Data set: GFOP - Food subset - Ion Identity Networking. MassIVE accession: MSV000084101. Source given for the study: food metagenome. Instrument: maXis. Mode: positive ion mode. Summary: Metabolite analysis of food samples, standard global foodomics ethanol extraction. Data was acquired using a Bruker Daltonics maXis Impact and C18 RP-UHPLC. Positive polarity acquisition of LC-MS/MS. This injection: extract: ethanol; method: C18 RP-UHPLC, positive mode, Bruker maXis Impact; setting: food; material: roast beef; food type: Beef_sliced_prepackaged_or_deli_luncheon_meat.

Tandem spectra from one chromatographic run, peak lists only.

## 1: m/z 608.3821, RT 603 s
183.1726 (1), 199.1704 (1), 227.2000 (20), 228.2045 (3), 255.2291 (2), 608.3821 (100)

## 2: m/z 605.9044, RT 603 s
95.0865 (11), 199.1691 (14), 200.1811 (7), 227.1995 (100), 228.2017 (18), 255.2360 (12)

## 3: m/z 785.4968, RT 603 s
133.0863 (5), 184.0732 (100), 185.0781 (9), 199.1690 (4), 227.2001 (22), 255.2321 (19), 256.2351 (3), 283.2641 (4), 395.3512 (16), 785.4951 (95)

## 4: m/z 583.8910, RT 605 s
183.1741 (9), 199.1712 (13), 227.2008 (100), 228.2016 (18), 255.2324 (7), 558.0132 (7)

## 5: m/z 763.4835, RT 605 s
157.1203 (3), 184.0724 (42), 227.2003 (18), 228.2043 (4), 255.2329 (26), 621.4877 (4), 623.4979 (3), 761.5020 (4), 761.5841 (4), 763.4809 (100)

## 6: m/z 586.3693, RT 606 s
227.2003 (100), 228.2021 (16), 586.3691 (37)

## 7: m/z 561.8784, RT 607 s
227.1980 (100), 282.2804 (30), 310.3138 (34)

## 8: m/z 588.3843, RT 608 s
199.1696 (2), 227.2009 (18), 228.2042 (3), 558.0143 (2), 586.3736 (8), 586.8711 (6), 588.3842 (100)

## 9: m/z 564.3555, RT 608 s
227.2012 (100), 282.2790 (43), 299.2994 (20), 310.3088 (28), 564.3588 (70)

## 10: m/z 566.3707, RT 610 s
227.2009 (14), 228.2050 (3), 282.2793 (5), 284.8118 (2), 310.3107 (2), 564.3575 (8), 564.8533 (5), 566.3724 (100)

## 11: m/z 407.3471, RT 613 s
86.0971 (7), 125.0002 (13), 184.0730 (100), 185.0770 (4), 264.2672 (45), 265.2713 (12)

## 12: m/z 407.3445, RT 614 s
82.0654 (3), 125.0000 (12), 184.0408 (3), 184.0730 (100), 185.0767 (6), 264.2689 (52), 265.2727 (13)

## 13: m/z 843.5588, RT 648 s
184.0735 (30), 200.1248 (8), 337.1079 (6), 417.2548 (6), 533.3276 (8), 841.7346 (10), 843.5524 (100)

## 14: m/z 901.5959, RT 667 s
87.0443 (6), 157.1239 (3), 200.1277 (4), 417.2503 (3), 475.2881 (5), 591.3737 (5), 649.4116 (5), 765.4973 (3), 899.1103 (6), 901.5972 (100)

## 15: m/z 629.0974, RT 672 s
447.2951 (5), 563.3652 (6), 625.9380 (15), 626.4390 (10), 629.0933 (100)

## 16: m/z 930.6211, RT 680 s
200.1178 (8), 417.2444 (7), 533.3285 (8), 591.3799 (8), 649.4226 (5), 928.1268 (6), 928.6395 (5), 930.6144 (100)

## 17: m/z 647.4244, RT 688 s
337.0997 (11), 351.2253 (7), 380.2478 (7), 533.3300 (7), 632.0887 (9), 632.4175 (13), 632.7615 (9), 644.1104 (8), 647.4236 (100)

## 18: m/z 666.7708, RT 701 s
135.0017 (4), 417.2464 (6), 452.2905 (5), 475.2924 (4), 481.3075 (4), 533.3298 (5), 649.4144 (5), 651.7753 (7), 652.0937 (4), 666.7689 (100)

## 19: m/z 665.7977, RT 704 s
136.0586 (100), 394.2391 (77), 622.0292 (76), 663.4406 (90)

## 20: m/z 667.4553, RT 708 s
467.3105 (8), 495.2643 (9), 496.2784 (9), 551.3290 (7), 552.3325 (12), 608.3941 (16), 621.4183 (7), 664.1151 (6), 664.4572 (10), 667.4509 (100)

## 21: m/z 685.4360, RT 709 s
496.2711 (1), 685.4359 (100)

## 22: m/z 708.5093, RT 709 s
495.2667 (70), 496.2694 (24), 551.3271 (85), 552.3331 (31), 607.3943 (100), 608.3918 (49), 663.4515 (75), 664.4562 (32), 665.4725 (9), 708.5176 (8)

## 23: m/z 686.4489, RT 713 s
135.0027 (4), 359.2012 (4), 394.7525 (3), 452.2835 (4), 510.3256 (4), 533.3306 (6), 568.8686 (4), 671.1174 (6), 683.4467 (7), 686.4492 (100)

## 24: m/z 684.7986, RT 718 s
87.0449 (56), 417.2414 (71), 591.3735 (57), 670.7835 (100)

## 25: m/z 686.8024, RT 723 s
134.9999 (7), 467.3049 (8), 683.4475 (6), 686.8008 (100)

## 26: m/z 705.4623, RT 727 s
135.0055 (10), 452.2812 (5), 475.2889 (7), 481.2986 (5), 510.3042 (6), 533.3456 (5), 591.3743 (5), 690.1064 (7), 703.4227 (6), 705.4665 (100)

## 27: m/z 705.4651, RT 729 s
394.2397 (4), 417.2437 (5), 452.2921 (8), 452.7878 (5), 475.2874 (6), 591.3702 (4), 690.1304 (7), 690.4618 (8), 690.7944 (4), 705.4669 (100)

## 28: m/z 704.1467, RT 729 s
394.2345 (56), 533.3251 (63), 690.1281 (100), 690.8044 (60)

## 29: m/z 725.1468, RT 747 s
452.2899 (7), 481.3115 (7), 533.3266 (6), 685.4324 (16), 686.4448 (8), 707.4482 (5), 709.4648 (7), 709.8198 (9), 725.1476 (100)

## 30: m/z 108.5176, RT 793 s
57.9391 (100), 88.0047 (64), 90.9462 (25), 97.0120 (82), 98.9658 (26), 99.9497 (28), 101.9476 (60), 102.9555 (42), 106.0154 (45)
